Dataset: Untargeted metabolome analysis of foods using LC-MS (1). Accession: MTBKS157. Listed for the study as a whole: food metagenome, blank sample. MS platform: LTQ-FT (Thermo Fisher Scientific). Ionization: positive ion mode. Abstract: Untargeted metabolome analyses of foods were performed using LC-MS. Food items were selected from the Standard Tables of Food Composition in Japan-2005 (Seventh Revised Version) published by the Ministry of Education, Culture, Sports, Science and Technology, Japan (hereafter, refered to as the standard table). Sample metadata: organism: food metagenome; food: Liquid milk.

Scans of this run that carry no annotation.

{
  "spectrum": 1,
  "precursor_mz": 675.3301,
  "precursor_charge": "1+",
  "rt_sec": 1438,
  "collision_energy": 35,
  "Mz": [269.1196, 399.4086, 500.3973, 511.2450, 528.3893, 529.4036, 546.3785, 657.5418, 658.4330, 659.5604],
  "rel": [12, 9, 13, 8, 53, 16, 25, 18, 100, 13]
}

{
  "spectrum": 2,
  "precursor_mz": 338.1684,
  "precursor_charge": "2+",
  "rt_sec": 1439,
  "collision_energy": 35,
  "Mz": [129.9003, 147.9707, 277.1960, 320.3641, 329.3594, 399.3588, 400.2912, 528.3195, 529.3578, 530.4376],
  "rel": [4, 31, 5, 21, 37, 8, 5, 100, 88, 4]
}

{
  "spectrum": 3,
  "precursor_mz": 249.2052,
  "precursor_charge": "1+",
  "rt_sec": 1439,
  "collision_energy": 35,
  "Mz": [132.8786, 172.8839, 175.0607, 176.8801, 193.0557, 203.0757, 207.0410, 230.8334],
  "rel": [6, 100, 6, 3, 3, 4, 4, 10]
}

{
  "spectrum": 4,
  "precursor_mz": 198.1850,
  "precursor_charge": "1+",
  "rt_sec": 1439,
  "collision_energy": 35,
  "Mz": [82.9840, 93.0114, 97.0342, 100.0111, 106.9920, 110.0704, 121.1339, 139.0664, 156.9771, 180.0928],
  "rel": [80, 25, 100, 28, 43, 20, 36, 48, 38, 69]
}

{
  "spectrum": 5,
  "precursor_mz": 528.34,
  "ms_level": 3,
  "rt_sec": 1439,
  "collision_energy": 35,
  "Mz": [269.0110, 286.2665, 340.1293, 371.4030, 381.2759, 382.3254, 399.3088, 500.4052, 511.2844],
  "rel": [6, 36, 4, 51, 6, 11, 100, 44, 18]
}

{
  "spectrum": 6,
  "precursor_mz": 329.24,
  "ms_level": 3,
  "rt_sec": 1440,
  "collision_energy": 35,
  "Mz": [241.1479, 259.1730, 272.9043, 297.1826, 306.0931, 315.3580, 320.1930, 321.0509, 321.9594],
  "rel": [25, 34, 5, 21, 15, 40, 100, 21, 10]
}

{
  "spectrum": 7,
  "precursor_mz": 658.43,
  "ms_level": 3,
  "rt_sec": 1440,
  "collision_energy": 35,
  "Mz": [241.1755, 249.9242, 251.4060, 269.0403, 382.2917, 383.2059, 494.2625, 511.3126, 529.5237, 640.6653],
  "rel": [29, 7, 19, 15, 27, 5, 13, 100, 31, 9]
}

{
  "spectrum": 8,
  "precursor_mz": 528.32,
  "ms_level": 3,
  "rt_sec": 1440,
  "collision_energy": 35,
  "Mz": [269.0145, 286.1912, 371.3504, 381.3540, 382.4504, 399.3604, 400.3246, 500.4277, 501.4542, 511.4463],
  "rel": [11, 20, 46, 19, 5, 100, 8, 53, 11, 33]
}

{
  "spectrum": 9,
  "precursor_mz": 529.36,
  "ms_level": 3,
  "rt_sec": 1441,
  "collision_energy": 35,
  "Mz": [286.4575, 287.3540, 371.4554, 372.3870, 382.0606, 383.4427, 399.5641, 400.3240, 501.4164, 512.4407],
  "rel": [12, 11, 9, 24, 14, 7, 37, 100, 47, 32]
}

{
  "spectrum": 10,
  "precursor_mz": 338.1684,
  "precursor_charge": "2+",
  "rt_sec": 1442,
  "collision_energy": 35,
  "Mz": [129.9698, 148.0824, 148.9921, 320.0847, 329.1620, 329.8259, 399.3108, 400.3817, 528.3387, 529.4122],
  "rel": [5, 29, 3, 3, 14, 15, 11, 3, 100, 48]
}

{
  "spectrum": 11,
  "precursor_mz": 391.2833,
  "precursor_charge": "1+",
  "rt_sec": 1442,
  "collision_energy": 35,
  "Mz": [148.8602, 150.0029, 168.0102, 280.1770, 312.0773, 383.3424],
  "rel": [100, 52, 41, 5, 10, 35]
}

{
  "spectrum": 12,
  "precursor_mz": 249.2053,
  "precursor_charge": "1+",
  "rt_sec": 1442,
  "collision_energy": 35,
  "Mz": [116.8771, 173.0225, 175.0725, 203.2188, 231.0115],
  "rel": [5, 100, 5, 6, 14]
}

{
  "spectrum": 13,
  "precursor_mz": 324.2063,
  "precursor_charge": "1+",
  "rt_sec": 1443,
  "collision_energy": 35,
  "Mz": [268.0917, 269.1679, 289.0630],
  "rel": [25, 100, 7]
}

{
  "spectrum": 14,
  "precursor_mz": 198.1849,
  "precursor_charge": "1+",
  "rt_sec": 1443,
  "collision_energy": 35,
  "Mz": [81.0362, 82.9534, 93.0149, 95.0437, 96.9265, 107.0715, 120.9536, 135.0557, 156.8912, 180.0522],
  "rel": [41, 100, 28, 41, 84, 41, 87, 35, 36, 67]
}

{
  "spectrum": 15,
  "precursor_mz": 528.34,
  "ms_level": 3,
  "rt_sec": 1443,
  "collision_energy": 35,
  "Mz": [226.9709, 269.2864, 286.2238, 287.1935, 371.3502, 372.4332, 382.0759, 399.3896, 500.4093, 511.3500],
  "rel": [7, 7, 31, 6, 44, 6, 9, 100, 55, 45]
}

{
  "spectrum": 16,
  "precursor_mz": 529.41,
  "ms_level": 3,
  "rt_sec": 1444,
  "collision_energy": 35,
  "Mz": [286.0377, 287.1371, 371.4246, 381.1992, 382.2679, 399.3051, 400.3315, 500.3554, 501.4866, 512.3212],
  "rel": [9, 5, 17, 22, 9, 16, 100, 8, 31, 19]
}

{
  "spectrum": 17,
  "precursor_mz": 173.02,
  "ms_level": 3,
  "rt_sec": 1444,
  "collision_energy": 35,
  "Mz": [114.9663],
  "rel": [100]
}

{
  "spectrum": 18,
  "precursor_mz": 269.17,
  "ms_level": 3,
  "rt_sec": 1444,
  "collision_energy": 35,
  "Mz": [183.8527, 212.0670, 213.1021, 253.0961],
  "rel": [3, 16, 100, 10]
}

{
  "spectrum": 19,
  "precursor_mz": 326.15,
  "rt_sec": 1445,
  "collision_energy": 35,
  "Mz": [194.1215, 251.2126, 269.2923],
  "rel": [100, 3, 6]
}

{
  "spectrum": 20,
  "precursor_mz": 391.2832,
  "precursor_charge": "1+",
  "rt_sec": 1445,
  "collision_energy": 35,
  "Mz": [149.0560, 149.9093, 167.0053, 261.3012, 278.9930, 279.8219],
  "rel": [100, 21, 21, 12, 55, 59]
}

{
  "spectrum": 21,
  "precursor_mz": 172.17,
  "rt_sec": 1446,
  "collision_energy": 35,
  "Mz": [89.8828, 125.8963, 130.9149, 136.0230, 143.8234, 149.0594, 153.9906, 155.0816, 159.0767],
  "rel": [4, 9, 100, 3, 8, 4, 50, 9, 10]
}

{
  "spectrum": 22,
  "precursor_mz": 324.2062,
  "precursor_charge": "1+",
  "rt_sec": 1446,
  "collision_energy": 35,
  "Mz": [213.2029, 268.1494, 269.1727, 288.9743],
  "rel": [4, 29, 100, 4]
}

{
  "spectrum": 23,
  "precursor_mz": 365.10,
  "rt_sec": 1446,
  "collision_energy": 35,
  "Mz": [203.0990, 209.1497, 222.0877, 291.3165, 305.1988, 313.3091, 347.2530, 356.2903],
  "rel": [4, 8, 8, 8, 100, 3, 67, 3]
}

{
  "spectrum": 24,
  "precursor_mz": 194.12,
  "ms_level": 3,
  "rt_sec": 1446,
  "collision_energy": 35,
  "Mz": [74.6654, 124.1921, 148.1538, 149.0250, 151.1304, 179.3900],
  "rel": [5, 8, 7, 100, 22, 6]
}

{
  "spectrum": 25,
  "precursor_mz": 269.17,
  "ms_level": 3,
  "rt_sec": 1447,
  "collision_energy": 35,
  "Mz": [211.9894, 213.1392, 253.2118],
  "rel": [33, 100, 4]
}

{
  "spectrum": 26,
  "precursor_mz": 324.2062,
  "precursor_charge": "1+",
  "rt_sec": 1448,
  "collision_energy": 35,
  "Mz": [268.2263],
  "rel": [100]
}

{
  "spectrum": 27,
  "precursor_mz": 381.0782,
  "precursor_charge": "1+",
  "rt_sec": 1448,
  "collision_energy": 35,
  "Mz": [115.9277, 298.6882, 309.3835, 323.8191, 337.2269, 340.2795, 349.0840, 351.4059, 363.1239, 373.3908],
  "rel": [19, 17, 28, 24, 32, 16, 19, 22, 32, 100]
}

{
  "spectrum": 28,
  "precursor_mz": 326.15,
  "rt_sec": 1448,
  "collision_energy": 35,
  "Mz": [194.0850, 233.1438, 270.2917],
  "rel": [100, 3, 4]
}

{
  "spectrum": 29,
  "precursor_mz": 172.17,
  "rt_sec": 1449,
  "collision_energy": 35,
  "Mz": [88.9975, 125.9462, 132.0228, 149.0107, 153.8508, 155.1979],
  "rel": [88, 79, 100, 91, 51, 56]
}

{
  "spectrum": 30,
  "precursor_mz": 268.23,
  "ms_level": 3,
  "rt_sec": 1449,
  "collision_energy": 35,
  "Mz": [212.0867, 252.2843],
  "rel": [100, 7]
}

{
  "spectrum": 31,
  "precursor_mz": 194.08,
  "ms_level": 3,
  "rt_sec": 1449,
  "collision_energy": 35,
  "Mz": [124.0271, 136.0518, 148.9546, 151.1790, 153.1734, 166.9749, 179.1400],
  "rel": [64, 26, 100, 56, 69, 25, 32]
}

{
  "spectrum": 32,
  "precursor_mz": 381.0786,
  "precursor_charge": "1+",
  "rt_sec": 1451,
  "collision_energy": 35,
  "Mz": [129.0755, 213.0499, 244.0874, 277.2399, 312.9406, 318.9134, 340.1686, 359.2774, 363.0961, 372.7762],
  "rel": [16, 6, 8, 9, 13, 13, 12, 22, 100, 56]
}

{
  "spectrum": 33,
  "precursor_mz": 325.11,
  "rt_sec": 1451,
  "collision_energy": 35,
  "Mz": [213.2310, 268.1587, 269.2389, 271.0933, 288.9812, 307.0880],
  "rel": [4, 100, 89, 4, 4, 4]
}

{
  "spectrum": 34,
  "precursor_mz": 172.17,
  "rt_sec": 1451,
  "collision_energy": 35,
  "Mz": [113.0839, 129.8609, 130.8433, 154.0945, 155.1797],
  "rel": [7, 3, 100, 34, 31]
}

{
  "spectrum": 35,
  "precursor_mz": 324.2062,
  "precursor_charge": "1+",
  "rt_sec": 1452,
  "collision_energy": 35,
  "Mz": [268.2009, 269.1982, 288.8587],
  "rel": [23, 100, 8]
}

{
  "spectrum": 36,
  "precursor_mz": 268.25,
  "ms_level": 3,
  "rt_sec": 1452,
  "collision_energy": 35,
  "Mz": [212.0593, 252.1021],
  "rel": [100, 6]
}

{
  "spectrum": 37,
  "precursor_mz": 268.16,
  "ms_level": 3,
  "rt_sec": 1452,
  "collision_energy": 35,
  "Mz": [185.3203, 191.6484, 212.0921, 252.3903],
  "rel": [3, 4, 100, 10]
}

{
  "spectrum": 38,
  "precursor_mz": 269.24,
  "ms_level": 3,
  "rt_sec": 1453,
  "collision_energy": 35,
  "Mz": [212.0922, 213.1836, 252.9675],
  "rel": [18, 100, 11]
}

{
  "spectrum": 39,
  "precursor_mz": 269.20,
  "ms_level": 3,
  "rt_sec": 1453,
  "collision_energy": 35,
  "Mz": [212.0896, 213.0867, 253.1348],
  "rel": [50, 100, 5]
}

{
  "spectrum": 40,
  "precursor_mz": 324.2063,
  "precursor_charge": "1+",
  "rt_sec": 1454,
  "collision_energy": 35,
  "Mz": [212.1403, 268.1339],
  "rel": [3, 100]
}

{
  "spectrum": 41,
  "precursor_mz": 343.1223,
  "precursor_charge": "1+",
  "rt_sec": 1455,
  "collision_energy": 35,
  "Mz": [162.8114, 181.0157, 230.2170, 297.1795, 314.0714, 324.9926, 325.9790],
  "rel": [41, 8, 44, 5, 4, 100, 5]
}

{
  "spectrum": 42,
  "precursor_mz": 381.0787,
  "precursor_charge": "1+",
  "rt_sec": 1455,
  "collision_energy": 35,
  "Mz": [226.0820, 228.0959, 229.2165, 278.8882, 308.0549, 321.0604, 337.0512, 339.8129, 344.9579],
  "rel": [65, 56, 21, 69, 37, 35, 55, 19, 100]
}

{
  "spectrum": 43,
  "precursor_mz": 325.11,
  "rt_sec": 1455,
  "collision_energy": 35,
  "Mz": [268.1410, 269.2000, 288.8783],
  "rel": [96, 100, 6]
}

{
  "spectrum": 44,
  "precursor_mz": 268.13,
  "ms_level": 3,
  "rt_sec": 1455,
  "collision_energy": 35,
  "Mz": [212.1189, 252.1972],
  "rel": [100, 7]
}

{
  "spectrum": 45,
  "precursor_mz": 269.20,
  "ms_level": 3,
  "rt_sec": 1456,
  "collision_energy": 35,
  "Mz": [212.0930, 213.1726, 253.0151],
  "rel": [29, 100, 4]
}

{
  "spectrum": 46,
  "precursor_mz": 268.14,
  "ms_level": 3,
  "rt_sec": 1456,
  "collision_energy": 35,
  "Mz": [212.1664, 252.1734],
  "rel": [100, 9]
}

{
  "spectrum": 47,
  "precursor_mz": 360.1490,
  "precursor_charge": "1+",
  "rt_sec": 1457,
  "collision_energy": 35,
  "Mz": [222.6506, 289.3838, 318.9748, 342.9257, 351.7933],
  "rel": [24, 11, 7, 100, 41]
}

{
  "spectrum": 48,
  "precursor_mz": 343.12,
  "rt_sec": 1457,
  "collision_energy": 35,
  "Mz": [162.9122, 244.8927, 282.8448, 297.2325, 302.0603, 306.8316, 325.0172, 331.0110, 332.0509, 334.2294],
  "rel": [16, 22, 29, 6, 8, 7, 100, 33, 13, 45]
}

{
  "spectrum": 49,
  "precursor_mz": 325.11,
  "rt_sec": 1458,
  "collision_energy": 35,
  "Mz": [268.1516, 269.2241, 288.8013],
  "rel": [77, 100, 9]
}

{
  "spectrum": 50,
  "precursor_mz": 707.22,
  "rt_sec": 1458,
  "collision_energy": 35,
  "Mz": [365.1583, 581.9444, 609.1591],
  "rel": [100, 8, 11]
}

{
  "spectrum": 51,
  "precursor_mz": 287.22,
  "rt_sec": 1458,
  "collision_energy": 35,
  "Mz": [142.9083, 148.0620, 157.1749, 163.1926, 187.0712, 227.2155, 242.1328, 243.0333, 266.2826, 268.8387],
  "rel": [45, 68, 73, 85, 40, 38, 49, 65, 96, 100]
}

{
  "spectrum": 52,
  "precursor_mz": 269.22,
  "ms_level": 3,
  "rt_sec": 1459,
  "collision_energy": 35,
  "Mz": [212.0552, 213.0560, 253.2056],
  "rel": [19, 100, 9]
}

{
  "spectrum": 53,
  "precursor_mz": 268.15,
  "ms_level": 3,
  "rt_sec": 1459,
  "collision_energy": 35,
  "Mz": [184.1950, 212.1842, 252.1245],
  "rel": [6, 100, 7]
}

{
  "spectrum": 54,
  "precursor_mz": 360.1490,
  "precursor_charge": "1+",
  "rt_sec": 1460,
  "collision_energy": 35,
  "Mz": [199.2237, 288.7978, 312.1653, 314.2703, 325.0561, 329.2784, 342.8083, 351.9680],
  "rel": [12, 7, 27, 10, 12, 9, 100, 31]
}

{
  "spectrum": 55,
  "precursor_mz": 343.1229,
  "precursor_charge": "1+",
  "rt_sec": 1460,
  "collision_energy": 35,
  "Mz": [162.8390, 181.0763, 229.9804, 253.2074, 290.1546, 296.8698, 301.7362, 306.9916, 324.9248, 325.9587],
  "rel": [19, 8, 26, 8, 8, 9, 26, 14, 100, 34]
}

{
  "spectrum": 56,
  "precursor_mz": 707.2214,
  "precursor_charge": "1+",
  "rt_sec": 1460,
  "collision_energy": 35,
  "Mz": [365.2857, 552.6588, 568.2103, 609.1829, 610.0919, 686.8799],
  "rel": [100, 5, 16, 8, 8, 14]
}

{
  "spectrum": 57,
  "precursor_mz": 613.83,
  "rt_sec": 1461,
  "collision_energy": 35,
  "Mz": [420.8101, 548.1609, 568.5668],
  "rel": [90, 100, 89]
}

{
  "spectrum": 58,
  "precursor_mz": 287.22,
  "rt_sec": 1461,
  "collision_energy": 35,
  "Mz": [174.9746, 224.9251, 226.0384, 227.9001, 240.8231, 256.2672, 258.9314, 268.9707, 270.1340, 278.2049],
  "rel": [23, 55, 23, 25, 21, 66, 70, 100, 54, 26]
}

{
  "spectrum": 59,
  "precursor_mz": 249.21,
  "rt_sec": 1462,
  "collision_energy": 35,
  "Mz": [172.9599, 193.0146, 231.0078, 231.8588],
  "rel": [100, 6, 7, 3]
}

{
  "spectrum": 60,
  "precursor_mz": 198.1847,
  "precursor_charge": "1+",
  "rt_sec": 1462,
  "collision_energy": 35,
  "Mz": [68.9154, 83.0091, 96.9434, 107.0315, 110.9862, 113.9077, 120.9591, 156.9523, 162.8969, 179.9866],
  "rel": [58, 56, 100, 58, 39, 40, 44, 49, 35, 64]
}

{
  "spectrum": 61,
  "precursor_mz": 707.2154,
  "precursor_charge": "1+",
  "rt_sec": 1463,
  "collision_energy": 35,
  "Mz": [365.1448],
  "rel": [100]
}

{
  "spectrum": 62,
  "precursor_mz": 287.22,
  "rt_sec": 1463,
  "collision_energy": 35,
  "Mz": [135.0980, 143.1044, 155.0002, 189.1552, 225.1654, 246.0328, 255.2728, 269.0948, 269.9834, 278.2568],
  "rel": [19, 19, 41, 27, 52, 69, 29, 100, 15, 40]
}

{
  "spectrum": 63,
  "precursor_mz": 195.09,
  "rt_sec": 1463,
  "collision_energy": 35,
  "Mz": [88.8968, 121.1351, 132.9651, 137.9851, 153.0364, 153.9362, 176.9391],
  "rel": [4, 3, 9, 100, 6, 6, 9]
}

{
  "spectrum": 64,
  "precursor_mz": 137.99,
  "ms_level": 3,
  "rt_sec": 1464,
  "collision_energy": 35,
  "Mz": [68.9663, 81.7402, 83.1290, 109.8085],
  "rel": [37, 20, 12, 100]
}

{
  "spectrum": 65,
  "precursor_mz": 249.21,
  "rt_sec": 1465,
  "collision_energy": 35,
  "Mz": [114.8786, 172.8329, 174.7853, 193.1263, 203.1636, 230.9646],
  "rel": [11, 100, 11, 3, 9, 8]
}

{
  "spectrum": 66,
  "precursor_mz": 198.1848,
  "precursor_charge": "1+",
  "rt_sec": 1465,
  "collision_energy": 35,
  "Mz": [68.9431, 79.0856, 82.9676, 95.0622, 97.0163, 106.9333, 114.0922, 121.0397, 162.9536, 180.2273],
  "rel": [54, 53, 84, 40, 100, 50, 42, 52, 62, 61]
}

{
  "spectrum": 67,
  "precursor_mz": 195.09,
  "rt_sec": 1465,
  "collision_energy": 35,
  "Mz": [88.9463, 133.0250, 135.0036, 137.9866, 139.0025, 151.1214, 153.8150, 177.0833],
  "rel": [6, 7, 4, 100, 4, 3, 8, 8]
}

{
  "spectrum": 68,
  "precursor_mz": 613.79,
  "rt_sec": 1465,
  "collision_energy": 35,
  "Mz": [420.9252, 512.2757, 564.7453, 578.1603, 595.0076],
  "rel": [18, 28, 88, 42, 100]
}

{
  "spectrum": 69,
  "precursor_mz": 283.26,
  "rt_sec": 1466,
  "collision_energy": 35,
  "Mz": [101.0216, 106.9859, 123.0724, 149.0683, 182.0928, 241.1948, 242.1093, 242.7246, 248.0195, 265.2761],
  "rel": [7, 13, 27, 17, 7, 18, 20, 23, 5, 100]
}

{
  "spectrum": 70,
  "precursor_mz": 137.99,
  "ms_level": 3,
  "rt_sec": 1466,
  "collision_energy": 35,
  "Mz": [68.8455, 109.9152, 110.8634],
  "rel": [31, 100, 17]
}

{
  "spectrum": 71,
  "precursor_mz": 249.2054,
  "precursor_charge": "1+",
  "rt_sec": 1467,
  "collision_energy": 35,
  "Mz": [172.9828, 174.8326, 193.2142, 202.8642, 219.0906, 220.9684, 231.0937],
  "rel": [100, 7, 6, 5, 3, 8, 14]
}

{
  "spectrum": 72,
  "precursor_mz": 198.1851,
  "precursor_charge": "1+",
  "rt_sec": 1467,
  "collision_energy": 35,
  "Mz": [82.9707, 94.9987, 96.9720, 100.0860, 106.9791, 111.0376, 120.8641, 128.0073, 162.9411, 179.9149],
  "rel": [100, 62, 56, 42, 55, 37, 57, 61, 69, 76]
}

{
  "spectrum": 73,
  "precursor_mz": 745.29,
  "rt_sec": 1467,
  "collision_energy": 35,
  "Mz": [475.7580, 568.0120, 604.3928, 701.0493],
  "rel": [18, 13, 100, 33]
}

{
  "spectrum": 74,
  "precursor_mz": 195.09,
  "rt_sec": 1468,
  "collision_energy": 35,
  "Mz": [88.9235, 133.0069, 137.9738, 150.9816, 153.9111, 177.1052],
  "rel": [5, 4, 100, 11, 12, 9]
}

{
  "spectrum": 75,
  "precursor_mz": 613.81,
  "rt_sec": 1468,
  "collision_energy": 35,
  "Mz": [432.7225],
  "rel": [100]
}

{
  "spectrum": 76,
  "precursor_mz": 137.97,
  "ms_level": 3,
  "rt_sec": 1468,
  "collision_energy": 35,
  "Mz": [109.9690, 111.2397],
  "rel": [100, 15]
}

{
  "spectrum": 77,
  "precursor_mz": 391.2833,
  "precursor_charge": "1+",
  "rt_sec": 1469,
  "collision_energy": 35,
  "Mz": [148.9310, 149.9460, 166.9941, 168.1041, 260.9815, 278.9177, 280.0306, 331.8008, 382.9298, 385.8545],
  "rel": [77, 100, 51, 22, 22, 59, 84, 32, 22, 59]
}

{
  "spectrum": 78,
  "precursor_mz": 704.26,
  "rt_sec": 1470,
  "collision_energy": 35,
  "Mz": [254.9059, 307.3716, 354.0586, 686.2346],
  "rel": [77, 79, 70, 100]
}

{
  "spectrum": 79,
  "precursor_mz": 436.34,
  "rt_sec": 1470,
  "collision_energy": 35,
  "Mz": [209.0957, 357.8196, 380.0415, 390.7981, 391.4352, 404.2156],
  "rel": [13, 9, 5, 100, 3, 7]
}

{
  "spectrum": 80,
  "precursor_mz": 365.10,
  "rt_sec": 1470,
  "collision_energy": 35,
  "Mz": [184.9417, 203.1940, 245.1203, 305.1707, 347.2508, 348.2207],
  "rel": [4, 8, 12, 100, 67, 8]
}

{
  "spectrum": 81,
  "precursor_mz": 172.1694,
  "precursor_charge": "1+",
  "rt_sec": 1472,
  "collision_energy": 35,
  "Mz": [130.0073, 130.8549, 149.0211, 153.9572, 154.9711],
  "rel": [16, 100, 3, 24, 8]
}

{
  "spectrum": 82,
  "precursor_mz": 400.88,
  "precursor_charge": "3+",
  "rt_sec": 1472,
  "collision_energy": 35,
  "Mz": [244.6666, 348.2897, 357.3729, 389.5820, 391.3907, 480.5038, 488.3229, 489.2258, 713.4835, 714.4945],
  "rel": [80, 17, 64, 19, 25, 34, 100, 22, 42, 20]
}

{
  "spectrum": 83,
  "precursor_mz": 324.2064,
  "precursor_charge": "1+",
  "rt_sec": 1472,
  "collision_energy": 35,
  "Mz": [213.1813, 268.1617, 269.1743, 288.8886],
  "rel": [5, 23, 100, 11]
}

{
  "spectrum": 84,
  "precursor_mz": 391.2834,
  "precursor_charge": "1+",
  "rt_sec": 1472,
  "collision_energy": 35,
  "Mz": [148.9279, 150.1481, 167.8428, 260.8930, 279.2756, 280.1867, 345.9722, 374.0419, 383.0697, 385.9657],
  "rel": [100, 60, 56, 7, 43, 36, 7, 21, 7, 7]
}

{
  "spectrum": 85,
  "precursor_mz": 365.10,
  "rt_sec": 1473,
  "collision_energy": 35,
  "Mz": [185.1465, 305.1378, 306.1115, 316.9918, 319.3556, 320.6959, 347.1877],
  "rel": [6, 100, 14, 42, 4, 5, 83]
}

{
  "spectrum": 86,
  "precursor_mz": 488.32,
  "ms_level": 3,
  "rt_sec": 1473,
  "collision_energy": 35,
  "Mz": [208.2199, 269.9104, 314.2900, 359.0889, 392.9652, 410.4044, 440.4659, 458.3225, 471.3184, 472.5273],
  "rel": [21, 18, 15, 16, 17, 16, 40, 20, 100, 40]
}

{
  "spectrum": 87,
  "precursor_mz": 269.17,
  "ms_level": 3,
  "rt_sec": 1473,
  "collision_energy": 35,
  "Mz": [212.0662, 213.1488, 253.3365],
  "rel": [49, 100, 7]
}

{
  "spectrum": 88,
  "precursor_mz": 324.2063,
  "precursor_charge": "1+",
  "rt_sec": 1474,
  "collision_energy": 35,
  "Mz": [268.1575],
  "rel": [100]
}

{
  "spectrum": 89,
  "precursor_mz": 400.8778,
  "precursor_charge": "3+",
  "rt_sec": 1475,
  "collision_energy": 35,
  "Mz": [244.7160, 343.4113, 348.3047, 357.3948, 389.5640, 391.4571, 488.3363, 489.3740, 535.8282, 713.4484],
  "rel": [75, 39, 23, 62, 20, 18, 100, 19, 21, 40]
}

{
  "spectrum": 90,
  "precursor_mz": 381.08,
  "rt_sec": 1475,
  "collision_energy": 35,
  "Mz": [128.9785, 164.8965, 213.1458, 217.9352, 250.9309, 335.1878, 343.0587, 359.7305, 363.1930, 372.2886],
  "rel": [21, 19, 8, 15, 7, 13, 56, 100, 37, 43]
}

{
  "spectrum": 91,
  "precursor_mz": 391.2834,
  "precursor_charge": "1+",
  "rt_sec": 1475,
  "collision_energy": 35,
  "Mz": [148.9785, 166.8496, 167.9414, 194.2440, 245.2749, 278.9617, 280.0898, 295.9546, 354.3658, 380.9174],
  "rel": [100, 50, 12, 6, 4, 35, 47, 16, 4, 12]
}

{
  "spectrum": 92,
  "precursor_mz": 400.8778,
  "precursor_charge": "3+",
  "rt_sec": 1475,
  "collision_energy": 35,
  "Mz": [244.7827, 343.3999, 348.2670, 357.2448, 480.5230, 488.3969, 489.2863, 535.9168, 544.7664, 713.4381],
  "rel": [71, 34, 22, 52, 21, 100, 14, 34, 16, 27]
}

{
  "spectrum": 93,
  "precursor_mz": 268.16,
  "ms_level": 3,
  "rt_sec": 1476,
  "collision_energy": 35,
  "Mz": [212.1132, 252.2008],
  "rel": [100, 7]
}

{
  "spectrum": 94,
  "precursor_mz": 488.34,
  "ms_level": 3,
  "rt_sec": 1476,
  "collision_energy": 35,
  "Mz": [175.1606, 226.0657, 244.3471, 338.0490, 366.6899, 383.1751, 429.3459, 436.0489, 470.3106, 471.1822],
  "rel": [30, 8, 18, 8, 18, 22, 11, 65, 100, 49]
}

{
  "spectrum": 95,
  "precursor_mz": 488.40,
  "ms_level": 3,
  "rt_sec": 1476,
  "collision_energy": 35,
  "Mz": [244.1629, 256.0131, 384.3260, 428.3070, 436.3299, 445.9759, 454.6965, 458.2571, 470.4799, 471.1915],
  "rel": [35, 86, 17, 62, 17, 16, 15, 34, 100, 38]
}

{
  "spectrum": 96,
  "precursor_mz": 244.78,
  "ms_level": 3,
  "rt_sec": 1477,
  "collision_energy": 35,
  "Mz": [146.1084],
  "rel": [100]
}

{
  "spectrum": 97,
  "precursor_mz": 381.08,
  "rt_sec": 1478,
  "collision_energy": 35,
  "Mz": [335.1308, 348.9346, 363.5108],
  "rel": [100, 21, 46]
}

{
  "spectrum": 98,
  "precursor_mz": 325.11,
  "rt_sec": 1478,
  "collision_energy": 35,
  "Mz": [212.1474, 268.1269, 269.2294, 288.9828],
  "rel": [5, 39, 100, 16]
}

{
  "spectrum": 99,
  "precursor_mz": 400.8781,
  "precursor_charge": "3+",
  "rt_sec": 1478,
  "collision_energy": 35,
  "Mz": [244.6908, 245.3298, 343.4630, 357.2815, 389.2836, 391.4622, 488.3283, 489.4191, 536.3525, 713.5981],
  "rel": [70, 39, 70, 41, 23, 26, 100, 54, 25, 40]
}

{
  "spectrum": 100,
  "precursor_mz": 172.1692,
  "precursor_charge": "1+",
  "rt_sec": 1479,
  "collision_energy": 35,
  "Mz": [87.8693, 130.9149, 148.8708, 151.1260, 153.9286, 155.0673],
  "rel": [6, 100, 6, 5, 18, 4]
}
